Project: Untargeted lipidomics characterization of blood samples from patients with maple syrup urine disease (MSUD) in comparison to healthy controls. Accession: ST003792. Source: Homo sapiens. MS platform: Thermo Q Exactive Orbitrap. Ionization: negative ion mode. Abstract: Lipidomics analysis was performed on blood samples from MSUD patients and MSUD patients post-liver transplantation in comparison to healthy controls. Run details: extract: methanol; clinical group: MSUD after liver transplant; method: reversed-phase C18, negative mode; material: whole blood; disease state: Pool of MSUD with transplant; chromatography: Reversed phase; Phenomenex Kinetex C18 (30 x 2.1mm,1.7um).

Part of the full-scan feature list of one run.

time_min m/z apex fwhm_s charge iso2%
2.04 507.273 5.8e4 3 - -
2.04 676.420 5.0e4 2 - -
2.04 469.284 4.7e4 3 - -
2.04 451.343 4.2e4 13 - -
2.04 548.300 3.3e4 3 - -
2.04 217.039 2.4e4 53 - -
2.04 1157.607 2.0e4 2 - -
2.04 159.102 1.9e4 103 - -
2.04 329.249 1.8e4 54 - -
2.04 533.385 1.6e4 8 - -
2.04 612.807 1.5e4 5 - -
2.04 678.399 1.2e4 4 - -
2.05 1135.625 1.8e5 5 1 -
2.05 435.252 1.6e5 5 1 -
2.05 1109.610 1.2e5 7 1 59
2.05 1163.581 8.9e4 4 1 60
2.05 158.938 8.4e4 103 - -
2.05 239.201 7.3e4 8 1 -
2.05 590.794 7.1e4 7 2 -
2.05 597.282 7.0e4 15 - -
2.05 339.290 4.7e4 11 - -
2.05 299.202 3.8e4 6 - -
2.05 520.304 3.8e4 4 - -
2.05 156.980 2.7e4 22 - -
2.05 385.252 2.3e4 3 - -
2.05 806.410 2.2e4 3 - -
2.05 526.384 1.9e4 6 - -
2.05 167.037 1.7e4 2 - -
2.05 160.973 1.3e4 9 - -
2.06 1133.610 2.0e5 3 1 -
2.06 558.282 4.9e4 3 - -
2.06 953.493 4.6e4 2 1 -
2.06 576.331 3.9e4 5 - -
2.06 367.232 2.9e4 7 - -
2.06 485.268 2.4e4 3 - -
2.06 620.357 2.3e4 5 - -
2.06 405.301 1.8e4 4 - -
2.06 536.404 1.6e4 4 - -
2.07 566.347 9.4e4 4 - -
2.07 305.249 9.4e4 5 1 -
2.07 628.362 9.0e4 3 1 -
2.07 680.378 8.7e4 2 1 -
2.07 441.279 8.1e4 4 - -
2.07 608.357 4.5e4 4 - -
2.07 780.427 2.9e4 4 - -
2.07 862.545 2.1e4 9 - -
2.07 229.144 2.1e4 28 - -
2.07 212.979 2.1e4 41 - -
2.07 129.018 1.6e4 36 - -
2.07 553.274 1.6e4 5 - -
2.08 205.159 2.1e5 4 1 -
2.08 398.328 1.1e5 2 1 -
2.08 414.359 9.3e4 2 - -
2.08 464.279 6.3e4 5 1 -
2.08 561.290 5.7e4 5 2 -
2.08 384.258 5.6e4 6 - -
2.08 692.415 4.0e4 2 - -
2.08 583.299 3.3e4 11 - -
2.08 255.219 3.1e4 20 - -
2.08 566.283 2.2e4 7 - -
2.08 255.247 2.2e4 10 - -
2.08 1152.622 1.7e4 5 1 -
2.08 1159.622 1.7e4 4 - -
2.08 575.287 1.6e4 12 - -
2.08 243.160 1.4e4 36 - -
2.09 595.303 1.5e5 5 2 -
2.09 415.322 1.4e5 2 - -
2.09 669.297 8.1e4 3 1 -
2.09 395.257 7.2e4 2 - -
2.09 309.205 7.2e4 2 - -
2.09 391.286 7.1e4 6 - -
2.09 351.221 6.6e4 3 - -
2.09 443.317 5.1e4 7 - -
2.09 722.390 3.8e4 4 - -
2.09 1115.602 3.4e4 3 1 -
2.09 315.254 2.7e4 7 - -
2.09 604.307 2.5e4 13 - -
2.09 394.273 2.4e4 5 - -
2.09 255.222 2.2e4 19 - -
2.09 461.328 1.9e4 13 - -
2.09 257.139 1.8e4 22 - -
2.09 287.150 1.6e4 5 - -
2.10 489.359 7.3e4 8 - -
2.10 393.241 5.7e4 2 - -
2.10 453.359 4.1e4 10 - -
2.10 447.312 2.9e4 6 - -
2.10 574.316 2.2e4 2 - -
2.11 450.263 2.1e5 3 1 -
2.11 535.304 6.0e4 3 1 -
2.11 648.353 3.5e4 6 - -
2.11 493.299 3.0e4 3 - -
2.11 948.509 1.6e4 6 - -
2.11 511.400 1.9e5 4 1 -
2.11 622.373 1.6e5 3 1 -
2.11 321.211 1.4e5 3 1 -
2.11 443.301 7.2e4 6 1 -
2.11 690.436 6.9e4 4 1 -
2.11 457.365 4.2e4 3 - -
2.11 629.004 3.9e4 2 - -
2.11 738.382 3.8e4 4 - -
2.11 568.981 3.7e4 3 - -
2.11 434.268 3.5e4 4 - -
2.11 293.212 2.9e4 3 - -
2.11 734.389 2.9e4 6 - -
2.11 682.356 2.5e4 3 - -
2.11 752.398 2.1e4 3 - -
2.12 1091.560 1.1e5 3 1 -
2.12 585.363 8.3e4 5 1 -
2.12 694.394 7.0e4 5 - -
2.12 652.348 5.2e4 4 - -
2.12 545.277 4.5e4 6 2 -
2.12 750.384 3.7e4 2 - -
2.12 572.282 3.5e4 6 - -
2.12 724.405 3.2e4 5 - -
2.12 155.070 2.1e4 28 - -
2.12 590.347 1.7e4 3 - -
2.13 636.388 1.8e5 2 - -
2.13 353.216 1.3e5 4 - -
2.13 409.236 7.2e4 5 - -
2.13 203.092 6.8e4 64 - -
2.13 648.387 5.7e4 6 - -
2.13 395.247 4.4e4 2 - -
2.13 638.330 3.8e4 5 - -
2.13 708.408 3.0e4 7 - -
2.13 372.258 2.7e4 3 - -
2.13 469.029 2.7e4 18 - -
2.13 241.144 2.6e4 11 - -
2.13 674.367 2.4e4 2 - -
2.13 225.113 2.2e4 27 - -
2.13 708.372 2.0e4 2 - -
2.14 556.327 1.5e5 4 - -
2.14 530.302 1.4e5 4 - -
2.14 696.356 1.1e5 3 - -
2.14 652.323 1.1e5 3 - -
2.14 138.587 1.0e5 3 - -
2.14 584.357 9.1e4 4 - -
2.14 557.320 7.1e4 3 - -
2.14 1075.694 7.0e4 3 - -
2.14 431.227 5.2e4 5 - -
2.14 678.364 4.7e4 3 - -
2.14 273.098 4.6e4 24 - -
2.14 265.217 4.6e4 3 - -
2.14 592.301 4.2e4 3 - -
2.14 381.247 3.1e4 7 - -
2.14 131.070 2.5e4 23 - -
2.14 760.405 2.1e4 4 - -
2.14 239.129 1.9e4 7 - -
2.15 670.395 2.1e5 3 - -
2.15 424.343 1.2e5 3 - -
2.15 440.374 8.2e4 3 - -
2.15 1119.634 7.6e4 7 1 -
2.15 666.363 7.1e4 5 - -
2.15 930.499 7.0e4 8 1 -
2.15 517.390 6.4e4 12 1 -
2.15 538.288 5.4e4 5 - -
2.15 422.267 5.2e4 3 - -
2.15 626.332 5.1e4 3 - -
2.15 466.362 5.0e4 15 - -
2.15 145.049 4.7e4 69 - -
2.15 301.166 4.1e4 8 - -
2.15 549.319 4.0e4 3 - -
2.15 1109.495 3.6e4 3 - -
2.15 664.347 3.5e4 8 - -
2.15 606.342 3.4e4 7 - -
2.15 153.091 3.0e4 22 - -
2.15 165.018 3.0e4 24 - -
2.15 227.092 2.9e4 22 - -
2.15 172.105 2.8e4 13 - -
2.15 157.049 2.4e4 17 - -
2.15 187.133 2.1e4 20 - -
2.15 143.034 2.1e4 19 - -
2.17 729.384 2.6e5 3 1 -
2.17 594.342 1.9e5 3 - -
2.17 1051.566 1.2e5 4 1 -
2.17 538.315 1.1e5 4 - -
2.17 460.283 1.0e5 3 - -
2.17 638.369 1.0e5 4 - -
2.17 610.337 7.5e4 3 - -
2.17 573.290 6.0e4 9 2 -
2.17 710.389 5.9e4 3 - -
2.17 1117.572 5.2e4 7 1 -
2.17 688.383 3.2e4 3 - -
2.17 928.482 2.9e4 8 - -
2.17 933.519 2.4e4 9 - -
2.17 674.403 2.2e4 5 - -
2.17 213.076 2.2e4 28 - -
2.18 479.283 2.3e5 2 - -
2.18 534.282 1.9e5 5 - -
2.18 905.564 1.9e5 2 - -
2.18 325.275 6.1e4 6 - -
2.18 1279.997 5.5e4 3 - -
2.18 609.247 5.0e4 17 2 -
2.18 620.357 3.7e4 9 - -
2.18 748.404 2.5e4 8 - -
2.18 315.182 2.5e4 18 - -
2.18 243.160 2.2e4 4 - -
2.18 716.376 2.1e4 3 - -
2.19 439.343 2.0e5 4 1 -
2.19 489.278 1.6e5 2 - -
2.19 536.300 1.4e5 3 - -
